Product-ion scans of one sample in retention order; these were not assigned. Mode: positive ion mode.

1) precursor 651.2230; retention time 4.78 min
strong (>30%): 337.1058
medium (5-30%): 338.1096 273.0269 283.9400 404.8880 452.8560 171.0415 365.1024 295.1181 317.2572 499.1733 180.9052 242.9012 275.1265 388.1339 173.0962 215.1421 318.9696 365.1367 244.0892 304.8195 451.2162 362.0666 475.9173 167.1128 314.9741 344.8840 498.1793

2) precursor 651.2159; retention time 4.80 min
strong (>30%): 337.1043
medium (5-30%): 338.1059 175.0580 283.0531 479.2754 269.1357 523.3077 568.9571 415.1316 339.1896 175.0790 315.2283 476.1776 526.9747 212.0453 371.1783 501.9667 157.0620 187.1476 251.0482 301.0381 350.9164 521.1591 649.3282 515.2359 125.0266 191.0259 473.1764

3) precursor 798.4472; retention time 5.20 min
strong (>30%): 490.3373 328.2882 329.2886
medium (5-30%): 798.4506 337.1057 123.0804 490.3797 343.0478 447.9620 491.3490 491.3852 256.8701 374.1826 195.1776 394.8433 297.1257 637.4163 268.1645 463.2530 691.2969 262.1569 382.1765 85.0298 489.0987 511.1420 793.9409 431.2033 368.2501

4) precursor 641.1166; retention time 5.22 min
strong (>30%): 210.0585 228.0682
medium (5-30%): 452.1062 178.0303 172.0058 214.0555 190.0172 174.0232 434.1033 196.0434 100.1110 211.0622 293.0522 91.0534 160.0102 190.0438 343.2270 258.2835 381.0739 301.3070 353.1427 225.1157 330.1783 346.0773 360.2116 191.0206 293.0965 350.8752

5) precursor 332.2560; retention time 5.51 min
strong (>30%): 149.0610 105.0351
medium (5-30%): 119.0584 107.0389 156.0869 151.0398 133.1035 249.9910 150.0642 97.9942 151.1962 173.1040 154.9392 151.0642 182.0862 285.1807 110.1084 141.0811 185.1352 77.0425 106.0438 147.0816 114.0923 240.1826 159.1139 265.1233 145.0707 186.0939

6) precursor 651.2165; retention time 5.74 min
strong (>30%): 337.1060 338.1121
medium (5-30%): 339.1124 267.9500 303.1872 323.1798 217.1206 440.9390 284.8619 473.2499 130.8519 319.9965 209.0773 424.1428 314.6779 398.1408 239.0872 267.0949 595.2660 165.0941 185.0812 317.1759 413.2383 409.0706 648.3206 80.9503 440.2798 95.0803

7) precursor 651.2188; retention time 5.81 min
strong (>30%): 337.1067 338.1027
medium (5-30%): 331.0855 145.0946 251.1614 609.4280 436.2264 505.1602 231.0174 648.1927 279.1138 158.9634 423.9952 250.9063 301.8490 341.2353 179.0837 311.9193 238.8627 83.0508 393.0247 448.2568 518.2359 151.1106 464.9919 616.8850 190.9629 241.0768

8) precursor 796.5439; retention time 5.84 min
strong (>30%): 796.5366 480.2807 568.8475
medium (5-30%): 219.1667 405.1917 486.2981 255.1241 402.2322 303.8902 481.2336 361.1326 418.0198 565.2405 115.0454 625.9478 471.0983 173.1379 221.1162 351.2214 129.0954 150.1177 234.1732 794.0305 356.2198 418.2522 292.0389 378.2309 453.1138

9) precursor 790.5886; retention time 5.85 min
strong (>30%): 117.0911 175.1335 233.1772
medium (5-30%): 118.0951 790.5843 175.1604 115.0689 349.2724 425.2689 773.5714 133.0827 55.0197 251.1991 393.1202 423.2340 590.1211 201.1517 413.2338 101.0839 769.6917 773.5371 151.1838 452.7964 308.1600 351.2884 492.8778 99.0774 231.1628

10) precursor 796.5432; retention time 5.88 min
strong (>30%): 796.5452 226.9536
medium (5-30%): 381.8114 519.0551 718.3259 181.0976 491.8855 793.4813 454.1934 366.1589 547.2805 548.0294 255.0479 695.2277 792.5973 288.9153 785.2775 611.0678 764.4122 389.2309 435.2386 475.8519 633.2848 731.2551 641.2031 151.0177 744.8474 129.0661

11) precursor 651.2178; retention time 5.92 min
strong (>30%): 337.1026
medium (5-30%): 149.0674 193.0894 447.8318 339.1308 551.1426 564.3243 329.9074 173.1014 338.1142 390.2199 179.0651 104.0634 339.0979 438.7751 476.8109 194.1017 212.1494 251.0795 441.2393 223.1338 283.1834 376.2543 381.2097 186.1156 293.2360 339.1674 190.0383

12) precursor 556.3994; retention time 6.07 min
strong (>30%): 242.2860
medium (5-30%): 301.0863 134.9721 127.0372 428.2010 124.0904 200.1128 299.1956 345.2421 498.1304 183.0961 251.1331 254.0744 380.3101 164.9382 251.9559 270.0526 290.1534 197.1265 423.0462 160.9268 85.0995 247.0671 338.1066 483.3221 126.0556 337.0983 353.2175

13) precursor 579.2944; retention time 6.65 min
strong (>30%): 301.1409 302.1441
medium (5-30%): 337.0984 246.0776 301.2081 359.3293 107.1314 119.0865 300.2314 450.7558 239.0778 497.2299 207.2645 191.1030 511.1735 212.9898 163.1001 270.7749 86.0981 251.0857 423.1709 425.8964 217.1233 311.0877 165.0965 463.2659 226.1727 258.1812

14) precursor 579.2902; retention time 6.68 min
strong (>30%): 301.1385
medium (5-30%): 302.1436 337.1275 310.3623 288.0543 223.0950 373.2372 187.0767 66.0267 268.1786 278.1912 103.0761 212.0248 242.0188 560.1056 287.1273 315.0161 205.0354 255.0605 83.0490 360.0982 392.9259 225.0500 230.1419 132.0962 325.0797 495.2903 208.9592

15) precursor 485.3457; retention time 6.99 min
strong (>30%): 485.3446
medium (5-30%): 279.1758
weak (<5%): 429.2915 251.1644 122.1076 423.2013 101.0619 217.0852 337.1045 114.0604 115.0561 387.2177 187.1097 459.4403 199.1185 237.8468 356.2310 247.0764 300.1659 121.0643 361.1553 85.1013 195.0971 133.1033 196.1202 331.1106 395.3204 397.3277

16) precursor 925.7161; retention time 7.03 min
strong (>30%): 922.0087 463.3653
medium (5-30%): 923.0162 464.3683 125.1332 924.0095 225.0984 191.1007 155.1825 445.3555 207.0858 189.0760 295.2978 153.0572 561.2543 486.3493 922.1697 155.0766 921.9081 154.0618 331.3271
weak (<5%): 111.1244 170.2001 485.3434 922.4538 197.2242 459.2530 97.0303

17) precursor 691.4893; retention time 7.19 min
strong (>30%): 357.2403
medium (5-30%): 358.2442 123.0430 381.2680 337.0942 689.3788 471.7029 107.0553 216.0732 218.1292 378.3858 357.2036 341.2610 222.1936 358.1510 385.2841 275.1957 357.3126 446.2307 266.1600 203.1471 640.2776 141.0905 201.0954 378.2543 142.0436 359.2416 399.2123

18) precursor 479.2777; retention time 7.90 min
strong (>30%): 142.9389
medium (5-30%): 337.1027 235.1294 333.2483 144.9396 137.1307 178.0981 243.1366 147.1201 275.8258 135.1153 479.2841 171.0856 363.2929 188.9438 215.0167 182.9912 394.2314 418.3249 434.1530 238.1843 428.3902 346.2030 220.1950 267.2117 296.2117 305.2013 325.1910

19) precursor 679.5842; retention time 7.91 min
strong (>30%): 351.2864
medium (5-30%): 677.4359 365.1331 480.2896 337.1095 479.2793 350.2760 676.4014 352.2892 218.1321 257.9706 206.0900 297.1773 322.1120 113.0585 95.0880 365.1632 243.1583 301.1828 176.1299 639.9908 371.2163 407.2472 222.1076 120.9528 225.0262 297.1293 223.0685

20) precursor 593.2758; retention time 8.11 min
strong (>30%): 593.2756
medium (5-30%): 505.2185 533.2554 190.0740 115.1138 164.9408 242.8517 218.1087 297.1260 384.9370 135.1316 380.1046 487.2545 221.0277 591.2634 179.1024 461.2192 591.4165 194.1184 367.2903 431.1885 514.3563 578.2547 351.1696 233.1858 278.2370 577.4997 113.0205

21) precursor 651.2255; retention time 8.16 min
strong (>30%): 337.1051
medium (5-30%): 528.4387 338.1106 293.1817 168.0392 280.2742 134.0178 233.0250 398.2360 183.1231 229.1210 510.4297 258.1910 281.1867 228.0902 324.2277 515.3531 269.1943 301.2175 622.2934 153.0519 164.9230 246.0061 493.4125 218.1675 461.2918 201.1632 257.0807

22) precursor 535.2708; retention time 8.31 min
strong (>30%): 535.2700
medium (5-30%): 507.2752 447.2183 435.2519 506.2317
weak (<5%): 508.2790 463.2858 448.2197 433.2083 353.2970 419.2184 509.2774 380.4029 254.1472 157.8576 421.2368 434.2450 405.2050 463.2443 169.1283 170.0913 225.1455 206.0957 273.1944 391.1865 462.2354 435.7490 180.0399

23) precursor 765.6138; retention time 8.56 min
strong (>30%): 765.6114
medium (5-30%): 402.3011 338.1068 110.0730 213.0103 458.8658 261.1829 404.8721 417.2891 344.9872 473.3364 205.0955 352.1910 448.8802 519.3047 269.2205 511.1786 577.1974 761.5414 148.0354 314.2831 696.5970 137.1354 175.1474 580.9348 383.1297 385.2297 467.3957

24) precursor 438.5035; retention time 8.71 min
strong (>30%): 438.5031
medium (5-30%): 240.8548 147.1179 125.0289 152.0996 169.9981 270.1084 119.0975 164.9333 195.1335 117.0757 294.7735 181.1032 191.0002 436.2725 186.2242 205.0130 133.0875 208.1213 189.0014 159.1190 281.2302 181.0658 243.0656 436.1894 173.1225 131.0020 185.1137

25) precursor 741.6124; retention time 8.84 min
strong (>30%): 741.6132 380.3164
medium (5-30%): 381.3210 116.0730 739.6671 337.1060 196.7778 137.1307 196.1732 329.2470 439.3832 278.2311 436.3966 448.2274 531.3229 250.1858 362.2972 401.2921 645.4554 365.1499 683.5475 189.1297 242.8485 319.7831 336.3227 265.2630 385.2997 539.5101

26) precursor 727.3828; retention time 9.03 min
strong (>30%): 337.1037
medium (5-30%): 338.1103 413.2672 178.1169 340.1239 301.1382 104.1122 395.0650 223.8829 308.0104 587.3052 147.0165 97.1029 319.1615 263.0076 339.1099 328.8254 278.9713 336.1324 326.9933 227.2025 336.9638 713.5187 213.0742 405.8648 413.2344 442.2800 707.0820

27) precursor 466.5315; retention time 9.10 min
strong (>30%): 466.5316
medium (5-30%): 99.0497 250.1637 276.8336 213.1146 134.0914 121.0993 214.2508 184.1331 226.0472 189.1597 243.2823 271.3183 268.0051 135.0044 162.9961 179.1342 324.0735 233.0248 239.0256 358.2412 261.0286 149.0650 317.1792 244.0581 107.9663 155.0827 184.8810

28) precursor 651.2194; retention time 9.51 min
strong (>30%): 337.1049
medium (5-30%): 338.1037 140.0676 413.0039 265.2527 221.1518 369.2390 216.9225 337.1607 125.0933 311.9194 359.2315 416.9723 339.1419 444.8419 176.0641 232.0736 131.0679 342.7646 486.0749 617.4930 233.1615 443.1497 168.0443 436.9824 449.8028 444.7078 609.4379

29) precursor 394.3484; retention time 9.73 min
strong (>30%): 394.3457
medium (5-30%): 134.0983 323.2635 123.0806 225.1218 126.0757 255.1624 133.0897 142.0816 379.3067 159.1189 297.2460 312.1021 140.0441 168.1165 238.1077 82.9486 336.1760 266.1471 105.0105 193.0868 269.1813 184.8919 335.1418 135.0992 281.0701 345.0428 264.0983

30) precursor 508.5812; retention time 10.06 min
strong (>30%): 508.5840
medium (5-30%): 104.0088 184.8974 254.0619 85.1014 187.0172 250.2552 234.0732 283.1134 333.1253 133.0875 365.1408 435.2144 176.0668 280.1578 283.1782 405.7927 151.1108 209.0888 325.1555 100.9242 208.8963 152.1045 221.1667 251.1049 286.3132 265.9041 338.1067

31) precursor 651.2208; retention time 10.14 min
strong (>30%): 337.1058
medium (5-30%): 338.1149 459.0323 107.9665 276.0331 310.1704 381.2492 425.2739 140.0631 265.9074 289.1829 154.0598 168.0394 182.0891 294.8829 363.1820 192.0415 457.1518 481.2187 89.0578 184.8894 233.0252 243.9343 190.0195 316.7232 335.2258 354.0217 497.2664

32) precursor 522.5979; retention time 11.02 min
strong (>30%): 522.5971
medium (5-30%): 162.9987 90.9852 156.9773 209.0744 107.9622 122.9836 184.8886 270.3121 293.0627 164.0741 302.3156 148.0161 105.0044 307.1075 189.0505 253.1375 191.0647 252.8877 308.1535 387.1634 460.1957 265.2658 323.1429 337.2339 205.0556 366.2545 131.1044

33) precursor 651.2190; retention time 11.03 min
strong (>30%): 337.1077
medium (5-30%): 194.9946 254.0524 338.1039 347.8029 144.1075 281.2468 126.9611 312.0319 329.1629 557.5360 414.3382 168.9940 367.2925 456.3061 128.0858 147.0118 148.0113 649.5815 371.2473 325.3669 330.9483 331.9535 521.4088 370.2215 415.0183 449.3268 527.3170

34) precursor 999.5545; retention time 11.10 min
strong (>30%): 337.1059 338.1093
medium (5-30%): 686.4369 687.4309 341.2798 510.9587 355.2831 427.1574 309.1769 429.9721 131.0339 438.7798 648.9792 327.9070 681.3829 600.7252 496.1321 822.9412 333.2088 615.5732 163.0014 667.0344 216.9244 691.1780 339.1020 792.0335 140.0725 233.0221

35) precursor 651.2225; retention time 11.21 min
strong (>30%): 337.1064
medium (5-30%): 338.1072 218.9256 204.0605 305.9589 592.9693 104.0148 277.9329 216.9231 362.9333 488.1457 648.4166 545.3342 327.1729 233.9088 469.9863 280.2608 339.1017 355.1404 492.9401 256.8194 330.7855 176.0674 206.8928 330.2037 479.2188 336.2562 340.3290

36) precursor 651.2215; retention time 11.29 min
strong (>30%): 337.1070
medium (5-30%): 338.1058 401.2647 231.0932 647.5772 431.1807 649.4476 593.4975 104.0128 341.1586 193.1283 208.1099 216.0062 313.0125 116.9940 226.9498 297.1297 321.8913 339.1129 380.1669 252.1298 317.8916 367.2063 300.9728 401.2209 502.3323 570.9839 291.0382

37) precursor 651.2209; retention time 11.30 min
strong (>30%): 337.1059
medium (5-30%): 239.1322 527.4089 209.0919 407.1757 429.1072 159.1041 181.1301 323.3017 253.1421 101.0561 216.1495 223.0570 196.9901 269.1718 145.0039 151.0693 648.4884 235.1329 268.0707 523.0355 197.0710 115.0777 195.0975 336.1546 175.1292 234.0885 236.7389

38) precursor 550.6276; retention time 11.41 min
strong (>30%): 550.6249
medium (5-30%): 115.0752 124.0859 357.4363 158.8155 123.0473 540.9235 104.0106 121.0630 142.9399 279.2930 128.9509 195.1248 221.1161 279.1136 375.1945
weak (<5%): 207.0985 331.9322 143.0284 358.2034 172.9862 420.9674 106.9483 147.0477 239.2560 281.1364 317.1826 428.3077

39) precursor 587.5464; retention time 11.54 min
strong (>30%): 587.5494
medium (5-30%): 216.9253 287.2356 489.1742 579.3788 215.0227 232.9068 247.0517 341.1585 389.9023 184.8866 227.9582 299.8151 437.2570 132.9843 244.8539 442.2299 151.0985 219.9298 348.9383 385.2220 90.9795 280.1312 123.1181 295.1866 321.1427 388.7805 394.9702

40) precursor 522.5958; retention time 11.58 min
strong (>30%): 522.6015
medium (5-30%): 268.2624 184.8892 192.9874 302.0115 124.0882 135.0045 337.1061 211.0392 210.1478 158.9610 294.1355 462.3598 171.9996 205.8905 281.9172 176.0696 270.3127 287.1007 191.0619 115.0434 134.0109 207.1073 268.9629 182.8925 216.0791 217.0532 221.1489

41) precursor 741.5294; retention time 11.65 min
strong (>30%): 741.5264
medium (5-30%): 175.1344 656.5109 226.9523 216.9233 191.0248 289.1795 565.5665 288.9531 266.8420 425.0279 655.5842 212.9670 237.1152 327.1445 215.1442 320.1569 326.9899 180.1976 223.9574 233.1784 371.0255 737.5160 525.9900 99.0914 125.0823 324.1886 376.0505

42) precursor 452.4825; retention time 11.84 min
strong (>30%): 452.4794
medium (5-30%): 90.9757 265.1049 247.0954 125.1022 178.9854 216.9361 141.0457 305.0989 211.0998 445.3956 271.3184 104.0103 162.9987 279.1206 315.0377 171.9370 200.2001 161.0202 226.9568 233.0295 330.0881 415.2774 134.0224 148.9316 208.8904 252.8719 399.2283

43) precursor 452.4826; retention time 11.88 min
strong (>30%): 452.4798
medium (5-30%): 284.2965 256.2649 171.9965 184.8915 200.2019 138.9029 117.1356 419.3045 123.0415 216.9430 221.7637 229.9939 232.9728 120.9963 163.0068 208.9532 251.0916 277.1011 228.2290 393.2184 102.0895 104.0085 226.1275 97.0987 235.1290 342.1826 96.9225

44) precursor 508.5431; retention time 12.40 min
strong (>30%): 508.5479
medium (5-30%): 256.2682 98.9430 505.4017 418.0649 369.1512 371.1691 436.2182 284.2885 469.2109 338.2018 149.0214 285.1505 247.9898 265.1913 176.0694 364.0626 114.8921 173.1982 135.0045 452.4839 148.0161 168.1087 212.0366 288.9629 405.1881 190.0165 218.9286

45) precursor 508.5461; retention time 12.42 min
strong (>30%): 508.5442
medium (5-30%): 256.2688 284.2935 176.0659 218.9177 173.1433 158.9635 125.0355 149.0820 314.0963 403.2098 222.1195 263.1795 87.9804 313.1755 104.0087 107.9828 115.0284 199.1523 255.0068 270.9747 119.9842 321.1531 365.2013 217.1205 161.0353 345.1277 185.8879

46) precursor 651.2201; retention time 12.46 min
strong (>30%): 337.1087 216.9247
medium (5-30%): 338.1658 226.9504 107.9665 255.0581 147.0192 175.0320 249.1749 433.2515 82.9514 429.3133 173.0181 283.1138 139.0792 158.9663 246.9396 314.9677 435.2439 430.8344 543.3363 266.8744 311.3059 213.1180 324.9193 288.1530 423.2392 460.9852

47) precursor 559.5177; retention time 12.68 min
strong (>30%): 559.5152
medium (5-30%): 226.9513 249.1626 156.1990 307.2891 151.0132 189.0563 232.9070 301.2145 154.0525 122.9859 213.0716 177.1018 216.9335 264.9328 189.1164 100.0297 240.0075 242.2887 82.9442 327.0800 259.0834 349.2136 384.1464 276.9236 270.3113 143.1572 162.9979

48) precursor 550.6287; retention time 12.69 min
strong (>30%): 550.6271
medium (5-30%): 298.2765 461.3310 171.9972 217.9330 162.0487 199.1303 109.1055 164.1125 381.1291 363.2786 150.1010 267.1148 143.1049 287.1618 294.2383 365.1792 112.0844 286.9912 315.8714 424.1517 548.6080 128.1489 308.0562 210.0560 276.1270 433.2060 165.0892

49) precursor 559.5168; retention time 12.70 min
strong (>30%): 559.5172
medium (5-30%): 226.9523 299.1239 218.9182 90.9796 158.9678 205.0900 174.9372 193.0870 263.8209 132.9890 299.0517 301.2937 132.0759 327.2200 170.9742 206.9016 253.9347 285.9368 249.1811 304.9796 469.3579 236.0634 289.1491 538.5464 299.2907 361.0540 445.3705

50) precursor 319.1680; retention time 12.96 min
strong (>30%): 319.1662
medium (5-30%): 213.1134 237.1114 212.1093 236.1155 278.1439 211.1520 81.0468 147.0865 263.1141 250.1232 213.0830 208.0898 214.1172 144.0909 236.0939 257.0171 198.0992 202.1315 174.0155 185.0570 317.2089 98.1045 135.0693 189.1381 239.1304 196.0621 302.1534

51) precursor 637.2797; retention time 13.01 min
strong (>30%): 637.2793 517.3295 226.9533 164.9214 518.3371 142.9397
medium (5-30%): 537.3425 90.9777 535.3349 158.9649 189.1408 206.1559 152.9662 223.9568 226.2717 233.0221 519.3296 112.9170 174.0234 454.9146 520.3269 427.9383 271.1124 418.2522 270.9291 215.8368 282.2766 365.9770

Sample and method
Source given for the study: Porites
MS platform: maXis
Run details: method: maXis QTOF
Project: Coral Interface Metabolomics
MassIVE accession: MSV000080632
